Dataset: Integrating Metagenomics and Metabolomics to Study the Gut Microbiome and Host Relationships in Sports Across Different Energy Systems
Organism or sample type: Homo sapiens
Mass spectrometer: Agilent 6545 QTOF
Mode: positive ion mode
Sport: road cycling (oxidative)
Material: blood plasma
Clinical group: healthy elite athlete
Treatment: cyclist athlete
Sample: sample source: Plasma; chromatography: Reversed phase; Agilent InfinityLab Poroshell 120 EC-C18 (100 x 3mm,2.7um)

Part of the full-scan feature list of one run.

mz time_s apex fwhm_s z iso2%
626.298 794 7.5e3 7 1 54
1085.692 794 7.5e3 4 1 -
646.279 796 8.7e3 9 - -
257.191 798 1.6e4 5 1 -
185.118 810 4.9e4 5 1 -
139.112 810 3.4e4 5 1 -
550.388 810 3.1e4 5 1 7
121.101 810 1.1e4 6 1 -
309.204 811 1.3e4 10 1 22
111.117 815 3.0e4 5 1 -
466.330 815 1.3e4 5 1 -
69.070 815 1.2e4 6 - -
510.393 820 3.1e4 6 1 -
508.377 821 1.6e4 5 1 -
521.420 822 8.5e3 4 1 -
336.327 825 1.3e4 7 1 -
363.311 826 9.6e3 4 1 -
485.290 833 9.2e3 5 - -
300.290 833 9.0e3 4 1 -
619.491 837 9.6e3 21 1 -
538.388 842 1.3e4 5 1 -
485.292 843 1.1e6 5 1 6
507.273 843 3.2e5 5 1 6
133.101 843 2.7e5 5 1 -
523.247 843 2.2e5 5 1 12
502.318 843 2.1e5 4 1 6
189.113 843 1.7e5 5 1 -
337.202 843 1.2e5 5 1 3
149.096 843 1.2e5 5 1 -
986.600 843 1.1e5 4 1 -
171.102 843 1.0e5 5 1 -
991.556 843 8.4e4 4 1 24
486.337 843 4.0e4 5 1 3
127.076 843 3.7e4 5 - -
153.091 843 3.2e4 5 - -
104.062 843 3.1e4 5 - -
1007.530 843 3.1e4 4 1 -
530.348 843 2.6e4 5 1 8
351.181 843 2.5e4 5 1 -
516.333 843 2.1e4 5 1 -
111.081 843 1.9e4 5 - -
319.191 843 1.7e4 5 1 -
85.065 843 1.5e4 5 - -
105.070 843 1.5e4 5 - -
467.280 843 1.3e4 5 1 -
147.081 843 1.1e4 5 - -
103.054 843 1.0e4 5 - -
125.096 843 8.9e3 5 - -
586.375 843 8.8e3 5 - -
129.091 843 7.7e3 5 - -
118.086 844 1.7e4 12 - -
109.065 844 8.5e3 5 - -
223.064 846 1.4e4 4 1 -
281.052 846 1.1e4 4 - -
340.395 846 1.1e4 8 1 -
297.083 846 9.0e3 4 - -
481.351 848 8.0e3 4 - -
223.064 852 1.3e4 4 - -
281.052 852 9.3e3 4 - -
374.304 852 7.6e3 7 1 -
352.322 853 1.5e4 7 1 -
335.295 853 8.8e3 7 1 -
501.394 853 7.7e3 4 1 -
98.961 856 1.4e4 169 - -
507.367 857 7.7e3 5 - -
427.304 858 1.6e4 5 1 -
75.945 859 9.3e3 123 - -
787.661 859 8.5e3 7 - -
149.023 867 5.3e4 6 1 -
398.233 867 4.9e4 4 1 6
420.215 867 1.2e4 4 - -
256.264 871 1.4e4 5 - -
509.382 871 9.8e3 4 - -
628.464 878 7.7e3 5 1 -
311.164 880 3.5e4 4 1 -
161.096 880 7.8e3 4 - -
572.454 881 1.5e4 5 1 -
584.437 883 8.4e3 6 1 -
675.545 884 1.3e5 34 1 9
697.527 884 2.1e4 20 1 9
755.543 884 9.5e3 74 - -
820.527 884 8.5e3 72 - -
782.629 885 4.1e4 16 - -
540.411 888 9.7e3 6 1 -
310.311 888 7.8e3 6 - -
313.274 889 1.9e4 4 1 -
282.280 893 2.1e4 5 - -
496.385 893 8.2e3 6 1 -
552.404 894 2.1e4 6 1 -
269.227 894 9.1e3 4 - -
368.426 895 9.0e4 7 1 4
452.359 898 8.1e3 6 1 -
313.275 905 6.6e4 5 1 -
239.237 905 3.0e4 5 - -
353.267 905 1.8e4 4 - -
257.248 905 1.5e4 4 - -
691.531 905 1.5e4 4 - -
109.101 905 1.3e4 5 - -
95.086 905 1.1e4 5 - -
331.285 905 9.3e3 5 - -
71.086 905 7.5e3 5 - -
376.319 906 9.7e3 4 1 -
619.491 906 8.7e3 10 - -
336.327 907 9.9e3 11 1 -
754.539 908 2.1e4 68 - -
337.168 908 1.6e4 5 - -
782.571 909 4.6e5 104 1 -
810.603 909 3.5e5 140 1 -
725.558 909 8.1e4 32 1 -
756.555 909 7.6e4 63 1 -
804.553 909 6.6e4 6 1 -
732.555 909 5.5e4 96 1 -
834.602 909 5.1e4 113 1 -
830.568 909 4.0e4 15 1 -
758.627 909 3.8e4 30 - -
778.538 909 1.6e4 6 1 -
790.574 909 1.0e4 45 - -
856.585 909 1.0e4 17 1 -
816.590 909 9.4e3 9 1 -
764.560 909 9.2e3 39 1 -
757.621 909 8.6e3 137 - -
848.558 909 8.6e3 23 1 44
734.570 909 2.3e4 124 1 14
787.662 909 2.0e4 10 - -
825.484 916 8.3e3 44 1 -
717.591 917 8.8e3 76 - -
741.532 919 9.7e3 52 1 34
703.578 920 7.5e5 48 1 10
703.636 923 6.5e4 54 - -
706.586 923 1.4e4 49 1 -
512.469 925 1.5e4 5 1 -
701.562 927 4.0e5 27 1 -
538.484 927 8.8e3 4 1 -
184.074 929 5.0e4 90 - -
723.543 930 3.0e4 26 1 -
223.064 930 9.1e3 4 - -
355.070 930 7.8e3 5 1 -
371.102 931 2.0e4 5 1 23
806.572 935 6.7e5 63 - -
732.608 936 1.4e4 109 - -
807.575 938 3.3e5 62 - -
844.527 939 1.2e4 52 - -
761.647 940 3.2e4 6 - -
731.606 942 2.2e4 104 - -
812.671 943 1.7e4 203 - -
469.390 949 4.4e4 5 1 -
433.368 949 1.1e4 5 - -
491.372 949 9.8e3 5 - -
521.421 953 2.8e4 8 1 -
808.584 954 2.8e5 90 - -
828.553 954 8.5e4 7 1 -
561.413 954 1.0e4 8 1 -
799.544 954 1.0e4 37 - -
745.559 955 1.9e4 60 - -
801.552 955 1.0e4 7 1 33
419.317 955 8.5e3 36 - -
338.343 956 5.2e5 9 1 3
406.330 956 5.2e4 9 1 5
321.316 956 1.5e4 9 1 -
384.348 956 1.1e4 9 - -
339.382 956 1.1e4 11 - -
422.304 957 8.2e3 9 - -
563.429 960 1.5e4 4 1 -
281.248 960 1.3e4 4 - -
474.314 960 9.0e3 4 - -
540.500 961 1.1e4 5 1 -
773.591 964 1.3e4 160 - -
469.389 965 1.1e4 5 - -
787.606 966 3.4e5 153 - -
760.650 966 8.9e4 182 1 -
811.667 966 3.6e4 150 - -
744.556 966 3.6e4 64 - -
577.484 966 1.0e4 6 1 -
780.554 967 4.9e5 5 1 -
809.589 967 1.2e5 106 - -
786.664 967 8.0e4 174 - -
832.586 967 7.7e4 33 1 -
796.527 967 4.7e4 25 1 -
806.630 967 4.6e4 10 - -
836.616 967 2.4e4 170 - -
798.540 967 2.2e4 23 - -
796.617 967 1.7e4 149 - -
752.521 967 1.2e4 6 1 -
727.574 967 1.1e4 47 - -
766.536 967 1.1e4 63 1 -
822.542 967 1.1e4 25 1 -
820.619 967 9.8e3 184 1 -
833.648 967 8.5e3 23 - -
798.599 967 8.4e3 150 - -
339.183 967 7.8e3 4 - -
758.575 968 1.5e6 131 1 -
760.587 968 9.0e5 146 1 9
785.590 968 2.2e5 152 - -
784.646 968 5.1e4 57 1 -
772.588 968 2.6e4 161 - -
792.590 968 2.3e4 129 - -
796.586 968 2.3e4 76 - -
824.557 968 1.7e4 43 1 28
786.603 969 7.3e5 155 - -
759.642 969 9.4e4 35 - -
763.596 974 1.7e4 185 - -
310.311 975 3.3e4 5 1 -
281.248 975 1.4e4 5 - -
563.429 975 8.3e3 5 1 -
518.370 976 1.6e4 5 - -
797.590 976 9.4e3 96 - -
381.301 976 9.0e3 5 - -
159.066 976 7.5e3 4 - -
758.667 977 1.4e5 35 - -
731.544 978 2.6e4 42 - -
579.427 981 1.2e4 6 2 -
696.652 984 1.5e4 16 1 18
557.414 984 1.4e4 5 2 -
837.621 984 1.2e4 195 - -
730.540 985 5.7e4 44 - -
535.401 986 1.1e4 5 2 -
513.387 989 8.9e3 5 2 -
647.514 990 1.6e4 13 1 13
336.327 990 1.6e4 5 - -
494.568 990 1.2e4 6 1 -
406.330 992 1.0e4 6 - -
341.306 992 1.0e4 4 - -
340.358 993 1.1e4 8 1 -
759.641 994 9.2e4 65 - -
666.641 994 1.3e4 16 1 16
640.589 995 4.0e4 5 1 10
484.343 996 1.1e4 5 1 -
416.353 997 1.4e4 5 1 -
684.204 998 5.2e4 40 1 51
758.685 998 2.3e4 24 - -
531.409 998 1.9e4 12 1 13
628.196 998 1.8e4 4 1 45
371.101 998 1.6e4 4 - -
666.605 998 1.3e4 7 1 20
670.188 998 1.3e4 30 1 59
223.064 998 8.6e3 4 - -
729.592 999 6.9e4 40 - -
610.579 999 1.2e4 6 1 -
612.165 999 9.3e3 6 - -
366.374 1001 1.8e4 6 1 -
793.593 1001 1.2e4 129 - -
832.633 1001 1.1e4 5 - -
565.568 1002 1.7e4 43 - -
788.609 1003 9.1e4 152 1 -
730.595 1005 3.7e4 41 - -
746.602 1005 8.3e3 80 - -
784.647 1006 4.0e4 8 - -
746.571 1006 1.5e4 118 - -
568.430 1009 1.1e5 5 1 10
700.559 1009 1.1e4 6 - -
656.533 1010 1.3e4 6 1 -
612.506 1013 1.6e4 5 1 -
680.482 1014 2.7e4 27 1 -
764.542 1014 1.7e4 27 - -
881.481 1014 1.1e4 51 - -
850.252 1014 1.1e4 9 1 70
685.437 1014 8.9e3 24 - -
803.541 1014 7.7e3 29 - -
663.455 1015 2.2e5 27 1 11
568.479 1015 1.9e4 5 1 -
121.051 1016 2.3e4 186 - -
524.453 1017 1.8e4 5 1 -
366.374 1017 1.2e4 8 1 -
765.545 1017 8.8e3 35 - -
880.478 1018 2.0e4 50 - -
726.570 1018 8.5e3 5 - -
480.427 1019 1.6e4 5 1 -
419.374 1019 1.0e4 5 1 -
436.400 1019 8.9e3 5 - -
593.478 1019 7.7e3 7 - -
708.513 1019 7.5e3 23 - -
673.530 1020 2.3e4 18 1 -
375.347 1020 1.0e4 5 1 -
615.460 1020 7.8e3 7 1 -
682.547 1021 8.3e3 6 1 -
270.316 1022 1.2e4 140 1 -
549.410 1022 9.4e3 6 1 -
566.413 1023 7.8e4 5 1 15
520.437 1023 6.4e4 16 1 8
610.185 1023 4.7e4 19 1 44
565.404 1023 1.6e4 5 - -
638.521 1023 1.2e4 5 1 -
862.628 1023 1.2e4 7 1 23
617.476 1024 3.1e4 17 1 -
595.495 1024 2.6e4 6 1 11
298.348 1024 2.5e4 182 - -
577.484 1024 2.2e4 16 1 -
564.398 1024 1.4e4 5 - -
332.332 1025 1.5e4 154 - -
594.495 1025 1.3e4 5 - -
279.232 1025 7.6e3 16 - -
585.271 1026 4.7e5 5 1 7
584.264 1026 4.6e5 5 - -
299.140 1026 4.1e5 5 1 2
283.108 1026 5.8e4 5 1 -
581.240 1026 5.8e4 5 1 -
583.255 1026 3.3e4 5 - -
1042.687 1026 2.7e4 5 1 -
607.253 1026 2.6e4 5 1 -
286.132 1026 2.2e4 7 1 -
522.599 1026 1.8e4 8 1 -
603.222 1026 1.4e4 5 1 -
1070.718 1026 1.2e4 5 1 -
241.097 1026 9.3e3 5 - -
631.165 1026 8.3e3 5 1 -
550.469 1027 1.3e4 6 1 -
295.108 1027 8.3e3 5 - -
506.442 1028 1.2e4 5 1 -
613.184 1028 8.0e3 17 - -
758.652 1030 1.0e5 10 - -
766.576 1030 6.7e4 68 1 -
796.528 1030 2.2e4 23 1 -
828.553 1030 2.0e4 6 1 -
802.538 1030 1.9e4 7 1 -
818.607 1030 1.1e4 71 - -
711.543 1030 7.4e3 10 1 -
756.556 1031 9.1e4 46 1 -
689.561 1031 5.3e4 39 - -
778.540 1031 1.9e4 31 1 -
565.405 1031 1.5e4 6 - -
575.468 1031 1.1e4 8 1 -
908.509 1031 8.9e3 36 1 -
772.618 1031 8.2e3 12 - -
768.592 1032 1.1e5 81 1 -
519.403 1032 1.4e4 9 - -
746.600 1032 8.2e3 61 - -
810.660 1033 2.4e4 12 - -
690.564 1034 2.2e4 39 - -
1054.298 1034 2.0e4 61 - -
668.620 1035 5.9e4 8 1 12
1055.299 1035 2.1e4 58 1 63
304.301 1035 2.0e4 162 - -
854.573 1035 1.4e4 20 1 -
776.234 1039 1.4e4 5 1 65
694.636 1039 1.0e4 10 1 -
882.493 1039 1.0e4 42 - -
638.610 1040 2.1e4 7 1 11
149.023 1041 2.2e5 5 1 -
121.028 1041 2.2e4 4 - -
391.286 1041 1.7e4 4 1 -
568.429 1041 1.5e4 5 1 -
413.267 1041 1.4e4 5 - -
167.034 1041 1.1e4 4 - -
473.319 1044 1.4e4 4 - -
924.271 1044 1.3e4 14 1 84
834.222 1045 1.3e4 26 - -
547.521 1047 1.4e4 8 1 14
836.221 1047 9.0e3 28 1 36
835.223 1048 1.0e4 24 - -
371.102 1051 2.4e4 7 1 24
338.344 1052 1.3e6 6 1 4
675.678 1052 1.4e5 4 1 12
776.234 1052 1.2e5 6 1 58
321.316 1052 5.8e4 4 1 -
355.070 1052 1.4e4 8 1 21
226.217 1052 1.3e4 4 - -
445.121 1052 1.3e4 7 1 27
303.306 1052 1.2e4 4 - -
268.264 1052 1.2e4 4 - -
254.248 1052 1.2e4 4 - -
240.233 1052 1.1e4 5 - -
282.280 1052 1.1e4 5 - -
212.202 1052 1.0e4 4 - -
128.107 1052 1.0e4 4 - -
170.154 1052 1.0e4 4 - -
198.186 1052 9.6e3 4 - -
184.170 1052 9.5e3 4 - -
156.138 1052 9.5e3 4 - -
114.091 1052 9.1e3 5 - -
296.296 1052 8.3e3 4 - -
909.241 1055 1.3e4 34 - -
904.479 1057 1.4e4 35 1 -
459.304 1058 5.0e4 5 1 -
743.580 1058 1.9e4 56 - -
476.330 1058 8.4e3 6 - -
403.241 1058 7.4e3 5 - -
910.239 1060 1.1e4 32 1 -
784.586 1061 5.5e5 54 - -
758.640 1062 8.6e4 25 - -
782.688 1062 1.8e4 7 - -
742.576 1063 3.9e4 57 - -
908.240 1063 1.5e4 28 - -
702.214 1063 1.3e4 4 1 61
519.140 1064 1.7e4 12 - -
281.052 1064 1.2e4 15 1 23
520.140 1064 9.9e3 12 - -
536.166 1065 7.8e4 12 1 34
821.531 1065 1.7e4 24 1 -
782.657 1067 1.2e5 42 - -
503.108 1067 1.4e4 12 - -
824.558 1067 1.1e4 25 1 -
782.575 1069 1.4e6 47 1 -
804.554 1069 1.7e5 29 1 -
794.608 1069 8.5e4 31 1 28
820.528 1069 3.3e4 23 - -
770.601 1069 2.7e4 107 - -
790.576 1069 2.3e4 27 1 -
706.540 1069 1.2e4 43 - -
816.590 1069 8.3e3 24 1 -
812.613 1070 5.9e4 204 1 17
